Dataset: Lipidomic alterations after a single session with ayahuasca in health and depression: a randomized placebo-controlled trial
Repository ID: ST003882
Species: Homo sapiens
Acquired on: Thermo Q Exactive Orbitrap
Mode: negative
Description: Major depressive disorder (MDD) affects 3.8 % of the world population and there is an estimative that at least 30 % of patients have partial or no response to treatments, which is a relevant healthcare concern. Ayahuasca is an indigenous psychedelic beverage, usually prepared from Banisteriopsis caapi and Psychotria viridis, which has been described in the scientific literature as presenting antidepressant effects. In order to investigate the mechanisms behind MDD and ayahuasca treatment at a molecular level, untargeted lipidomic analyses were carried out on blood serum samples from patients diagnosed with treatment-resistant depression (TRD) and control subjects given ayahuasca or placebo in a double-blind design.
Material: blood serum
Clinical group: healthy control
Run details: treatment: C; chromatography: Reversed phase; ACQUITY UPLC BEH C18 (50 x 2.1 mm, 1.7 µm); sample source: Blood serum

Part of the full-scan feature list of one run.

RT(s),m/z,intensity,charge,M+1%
325,299.1496,1.1e5,-,-
325,183.0330,8.9e4,-,-
325,176.9808,8.3e4,-,-
326,139.0070,1.7e5,-,-
326,445.2573,1.6e5,-,-
326,265.1480,1.5e5,-,-
326,125.9001,1.4e5,-,-
326,127.9965,1.3e5,-,-
326,100.9336,1.2e5,-,-
326,219.9990,1.2e5,-,-
326,417.3221,1.0e5,-,-
326,126.9870,9.8e4,-,-
326,387.2024,9.6e4,-,-
327,591.2792,2.5e5,-,-
327,312.1720,2.5e5,-,-
327,513.3023,2.3e5,1,38
327,365.0314,1.9e5,-,-
327,282.9712,1.6e5,-,-
327,531.2841,1.5e5,-,-
327,185.0277,1.5e5,-,-
327,187.1340,1.4e5,-,-
327,116.9285,1.4e5,-,-
327,339.2903,1.3e5,-,-
327,479.3231,1.1e5,-,-
327,357.1919,9.9e4,-,-
327,423.3843,9.7e4,-,-
327,159.9756,9.6e4,-,-
327,216.9845,9.4e4,-,-
327,175.0974,8.8e4,-,-
327,327.0003,8.4e4,-,-
327,616.3256,7.5e4,-,-
327,415.2337,7.4e4,-,-
327,433.2076,6.7e4,-,-
327,618.2987,3.4e5,1,59
327,389.4956,2.8e5,-,-
327,392.2654,2.4e5,-,-
327,585.5098,1.7e5,-,-
327,389.0780,1.5e5,-,-
327,318.0364,1.3e5,-,-
327,372.2751,1.3e5,-,-
327,145.0869,1.1e5,-,-
327,369.3008,1.1e5,-,-
327,378.0586,1.0e5,-,-
327,547.3112,9.7e4,-,-
327,315.1812,9.7e4,-,-
327,257.1396,9.3e4,-,-
327,285.2071,9.3e4,-,-
327,117.0557,9.0e4,-,-
327,431.2285,8.9e4,-,-
327,249.1495,8.4e4,-,-
327,568.9471,8.3e4,-,-
327,413.2205,7.9e4,-,-
327,169.0171,7.8e4,-,-
327,141.1697,7.6e4,-,-
328,496.3132,2.3e5,-,-
328,471.2815,2.0e5,-,-
328,228.0455,1.9e5,-,-
328,267.2329,1.6e5,-,-
328,465.2727,1.4e5,-,-
328,442.9795,1.3e5,-,-
328,396.9825,1.2e5,-,-
328,381.3372,1.2e5,-,-
328,217.1081,1.1e5,-,-
328,329.1604,9.7e4,-,-
328,259.1188,9.5e4,-,-
328,241.1808,9.2e4,-,-
328,539.3453,9.2e4,-,-
328,227.0924,8.9e4,-,-
328,261.1345,8.7e4,-,-
328,223.0279,8.4e4,-,-
328,379.0031,7.7e4,-,-
328,231.0872,7.6e4,-,-
328,243.1963,7.3e4,-,-
329,141.0113,2.7e5,-,-
329,467.2861,2.6e5,-,-
329,280.2363,1.4e5,-,-
329,510.3285,1.2e5,-,-
329,216.9157,1.2e5,-,-
329,171.0662,1.1e5,-,-
329,131.0713,1.1e5,-,-
329,118.0411,1.1e5,-,-
329,227.1290,9.0e4,-,-
329,255.1238,7.6e4,-,-
329,327.2538,7.3e4,-,-
329,217.0205,7.0e4,-,-
330,381.0326,1.4e5,-,-
330,229.1442,1.2e5,-,-
330,113.0609,1.0e5,-,-
330,155.0051,8.4e4,-,-
330,149.0094,6.8e4,-,-
330,252.9787,1.9e5,-,-
330,361.0123,1.4e5,-,-
330,173.0454,1.0e5,-,-
330,403.1971,9.3e4,-,-
330,213.0770,7.0e4,-,-
331,470.2606,1.6e5,1,46
331,217.0888,1.5e5,-,-
331,188.9718,9.5e4,-,-
331,276.9313,9.3e4,-,-
331,172.1060,8.4e4,-,-
331,273.0981,7.5e4,-,-
331,290.1690,6.9e4,-,-
332,171.0200,1.2e5,-,-
332,229.0442,7.7e4,-,-
333,614.9841,1.2e5,-,-
334,146.9596,1.2e5,-,-
334,118.9182,1.0e5,-,-
334,246.9942,9.8e4,-,-
334,418.9127,7.8e4,-,-
334,123.0564,7.0e4,-,-
335,372.8656,9.3e4,-,-
335,146.9187,6.9e4,-,-
335,140.9714,1.2e5,-,-
335,378.9850,8.9e4,-,-
336,221.9993,1.1e5,-,-
336,564.3306,8.2e4,-,-
336,213.1134,7.7e4,-,-
337,146.9598,1.4e5,-,-
337,660.3492,1.2e5,-,-
337,624.2356,1.2e5,-,-
337,465.2797,9.7e4,-,-
337,147.9701,7.5e4,-,-
337,315.1809,7.1e4,-,-
337,512.8389,6.9e4,-,-
338,278.0006,3.1e5,-,-
338,218.9632,9.3e4,-,-
338,169.1234,8.3e4,-,-
338,111.0451,6.7e4,-,-
339,146.9705,1.2e5,-,-
340,451.8753,7.4e4,-,-
340,283.1915,7.0e4,-,-
340,163.0763,6.9e4,-,-
340,146.9719,1.6e5,-,-
340,331.1764,7.6e4,-,-
341,355.9777,4.3e5,-,-
341,136.8629,7.4e4,-,-
342,141.0617,1.3e5,-,-
342,186.1135,8.4e4,-,-
342,253.1443,7.0e4,-,-
343,375.1659,8.8e4,-,-
343,532.9813,1.2e5,-,-
343,373.1866,1.1e5,-,-
343,259.1187,7.9e4,-,-
343,352.9485,7.7e4,-,-
343,492.9619,7.3e4,-,-
343,117.0557,7.2e4,-,-
344,141.0112,2.4e5,-,-
344,381.3373,1.2e5,-,-
344,149.0094,9.8e4,-,-
344,147.0136,7.9e4,-,-
345,223.7979,7.0e4,-,-
346,146.9716,1.5e5,-,-
346,364.9281,1.1e5,-,-
346,490.8733,8.3e4,-,-
346,424.8561,8.6e4,-,-
346,445.2432,8.2e4,-,-
346,389.1818,7.3e4,-,-
347,217.0170,1.3e5,-,-
347,415.2336,1.0e5,-,-
348,123.0564,8.1e4,-,-
348,216.9850,7.6e4,-,-
348,508.8127,6.8e4,-,-
349,689.5575,1.5e5,-,-
349,153.0920,8.3e4,-,-
349,222.9764,7.0e4,-,-
349,183.0329,6.8e4,-,-
349,223.0279,6.9e4,-,-
350,257.1030,1.0e5,-,-
350,139.0231,8.3e4,-,-
350,234.9286,7.6e4,-,-
351,148.9700,3.0e5,-,-
351,385.9703,1.3e5,-,-
351,211.9313,7.3e4,-,-
351,358.9513,8.1e4,-,-
351,227.0925,8.0e4,-,-
351,251.1480,7.6e4,-,-
351,818.5868,6.9e4,-,-
352,140.9726,1.2e5,-,-
352,116.0798,1.1e5,-,-
352,237.9504,9.9e4,-,-
352,213.0769,6.9e4,-,-
353,393.9045,1.2e5,-,-
353,290.9058,9.7e4,-,-
353,412.8737,7.6e4,-,-
353,843.5943,7.0e4,-,-
353,149.0092,6.8e4,-,-
354,396.1461,8.3e4,-,-
354,229.0445,7.0e4,-,-
354,271.2280,9.4e4,-,-
354,375.2024,7.7e4,-,-
354,146.9183,7.6e4,-,-
354,217.0213,6.8e4,-,-
355,216.9888,1.4e5,-,-
355,299.1498,9.4e4,-,-
356,161.0455,9.5e4,-,-
356,336.9517,9.1e4,-,-
356,333.1555,7.5e4,-,-
356,403.1968,7.0e4,-,-
356,146.9597,1.4e5,-,-
356,406.9361,8.1e4,-,-
356,186.1135,7.1e4,-,-
359,301.1292,6.8e4,-,-
359,415.3066,1.9e5,1,42
359,127.0764,9.0e4,-,-
360,396.1462,9.0e4,-,-
360,255.1235,7.2e4,-,-
360,451.8752,7.1e4,-,-
360,157.9940,6.9e4,-,-
361,457.9982,9.1e4,-,-
362,209.0043,8.3e4,-,-
362,185.0279,8.1e4,-,-
362,341.1964,8.0e4,-,-
362,372.8654,8.8e4,-,-
362,176.9809,8.2e4,-,-
362,217.1081,7.8e4,-,-
362,169.0169,7.5e4,-,-
363,309.2798,2.0e5,-,-
363,155.1077,9.7e4,-,-
364,149.0094,7.9e4,-,-
364,333.1554,6.9e4,-,-
365,141.0112,2.7e5,-,-
365,146.9598,1.4e5,-,-
365,217.0861,1.1e5,-,-
365,225.1133,8.1e4,-,-
365,261.1343,7.6e4,-,-
365,619.2997,7.6e4,-,-
365,316.9247,6.7e4,-,-
365,175.0975,8.2e4,-,-
365,231.0872,8.1e4,-,-
365,410.1623,7.5e4,-,-
366,336.8936,9.4e4,-,-
366,157.0355,7.8e4,-,-
367,253.1443,6.7e4,-,-
367,492.2467,8.4e4,-,-
367,123.0564,7.8e4,-,-
367,218.9632,6.8e4,-,-
368,146.9597,1.4e5,-,-
368,217.0894,1.4e5,-,-
368,290.9059,8.5e4,-,-
368,569.2222,7.7e4,-,-
368,332.8837,6.9e4,-,-
369,286.9508,9.8e4,-,-
369,591.2800,6.7e4,-,-
370,216.9888,1.5e5,-,-
370,547.3116,1.0e5,-,-
370,211.9314,7.4e4,-,-
370,358.9510,7.4e4,-,-
370,480.3093,1.4e5,-,-
370,178.9631,1.0e5,-,-
370,280.2362,9.6e4,-,-
370,543.2297,8.9e4,-,-
370,146.9183,7.4e4,-,-
370,375.1661,7.1e4,-,-
372,241.1807,9.0e4,-,-
372,255.9605,7.5e4,-,-
373,249.1496,8.8e4,-,-
373,604.3617,9.8e4,-,-
373,300.0805,7.1e4,-,-
374,407.2651,9.0e4,-,-
374,183.0046,8.5e4,-,-
375,469.8850,1.6e5,-,-
375,136.8630,7.0e4,-,-
375,327.1806,1.0e5,-,-
375,173.0454,9.2e4,-,-
375,327.2541,7.1e4,-,-
376,314.9154,1.0e5,-,-
376,246.9941,1.0e5,-,-
376,336.9519,9.5e4,-,-
376,276.9313,8.0e4,-,-
376,221.9993,7.7e4,-,-
376,100.9336,7.6e4,-,-
376,568.2262,7.1e4,-,-
377,217.0170,1.3e5,-,-
377,140.9863,9.5e4,-,-
377,619.3003,8.8e4,-,-
378,141.0112,2.9e5,-,-
378,190.8945,1.5e5,-,-
378,129.0193,9.2e4,-,-
378,367.8856,8.5e4,-,-
378,229.0445,7.6e4,-,-
379,149.0607,8.2e4,-,-
379,391.3156,8.0e4,-,-
380,161.0454,9.1e4,-,-
381,346.8785,3.7e5,-,-
381,216.9854,7.5e4,-,-
381,387.2026,7.2e4,-,-
381,345.1553,7.0e4,-,-
381,389.1816,6.9e4,-,-
381,403.3064,3.0e5,1,29
381,194.9280,1.1e5,-,-
381,369.3009,1.0e5,-,-
381,223.0280,7.6e4,-,-
382,230.0279,8.5e4,-,-
382,127.0764,6.9e4,-,-
383,146.9711,1.5e5,-,-
383,141.0625,1.3e5,-,-
383,216.9858,7.7e4,-,-
384,352.9485,8.7e4,-,-
384,431.2283,7.4e4,-,-
384,213.0156,7.4e4,-,-
384,301.1292,7.3e4,-,-
385,141.0112,2.6e5,-,-
385,147.9629,2.0e5,-,-
385,146.9597,1.4e5,-,-
385,225.1133,9.2e4,-,-
385,572.8048,7.4e4,-,-
386,142.0120,1.1e5,-,-
386,255.9605,7.9e4,-,-
386,259.1553,7.2e4,-,-
386,428.9149,7.2e4,-,-
386,625.2369,7.1e4,-,-
386,298.2467,7.0e4,-,-
386,241.1445,9.4e4,-,-
386,231.0872,8.5e4,-,-
386,332.8836,8.3e4,-,-
386,415.2335,7.7e4,-,-
387,403.1969,8.3e4,-,-
387,183.0330,7.2e4,-,-
388,318.0366,9.4e4,-,-
388,251.1482,8.2e4,-,-
388,591.2796,7.6e4,-,-
388,314.8732,6.8e4,-,-
389,375.1661,8.2e4,-,-
389,215.1651,9.1e4,-,-
389,223.0280,7.3e4,-,-
390,255.1238,9.6e4,-,-
391,206.9804,7.3e4,-,-
392,165.0407,1.0e5,-,-
392,100.9336,6.9e4,-,-
392,217.0210,6.8e4,-,-
392,146.9596,1.3e5,-,-
392,183.0047,8.1e4,-,-
392,212.9283,6.9e4,-,-
392,213.1134,6.7e4,-,-
393,522.2387,9.1e4,-,-
393,424.8562,8.2e4,-,-
393,406.9360,8.1e4,-,-
394,391.3159,8.7e4,-,-
394,146.9718,1.5e5,-,-
394,451.8751,7.0e4,-,-
395,255.9605,8.6e4,-,-
395,508.3562,8.5e4,-,-
395,257.2394,7.1e4,-,-
396,219.9990,9.3e4,-,-
396,216.9855,7.5e4,-,-
397,216.9201,1.0e5,-,-
397,140.9735,8.5e4,-,-
397,580.3620,1.2e5,-,-
397,175.0975,9.8e4,-,-
397,311.2956,8.8e4,-,-
397,336.9517,8.1e4,-,-
397,147.0132,7.6e4,-,-
397,283.1915,7.6e4,-,-
397,412.9501,7.1e4,-,-
397,433.2081,7.0e4,-,-
398,125.8999,8.7e4,-,-
399,141.0627,1.1e5,-,-
399,211.9312,9.6e4,-,-
399,569.2223,7.8e4,-,-
399,140.9863,7.6e4,-,-
399,169.1233,7.6e4,-,-
399,249.1495,7.5e4,-,-
400,378.9848,8.5e4,-,-
400,188.9718,7.7e4,-,-
400,259.1189,7.6e4,-,-
400,361.1866,7.1e4,-,-
400,183.0329,6.7e4,-,-
400,223.7981,9.1e4,-,-
401,188.8975,2.3e5,-,-
401,221.9992,9.4e4,-,-
401,269.0131,9.4e4,-,-
401,298.1564,7.9e4,-,-
401,217.1079,7.4e4,-,-
401,230.0279,7.3e4,-,-
402,285.2071,7.1e4,-,-
402,359.2074,6.8e4,-,-
403,313.1651,9.8e4,-,-
403,255.1239,7.9e4,-,-
403,171.0663,7.8e4,-,-
404,444.8636,7.3e4,-,-
405,136.8630,8.8e4,-,-
405,209.0043,8.1e4,-,-
405,183.0044,7.6e4,-,-
405,229.1078,7.0e4,-,-
405,169.0169,8.6e4,-,-
405,375.1658,7.5e4,-,-
406,344.9988,1.1e5,-,-
406,271.1188,1.0e5,-,-
406,543.2292,8.3e4,-,-
406,508.3568,7.7e4,-,-
407,508.8125,7.0e4,-,-
408,465.3418,1.8e5,-,-
408,146.9720,1.5e5,-,-
408,125.9000,9.9e4,-,-
408,408.8695,8.8e4,-,-
408,591.2792,8.0e4,-,-
408,435.8607,7.5e4,-,-
408,225.1495,6.8e4,-,-
408,407.2822,6.8e4,-,-
409,117.0557,8.7e4,-,-
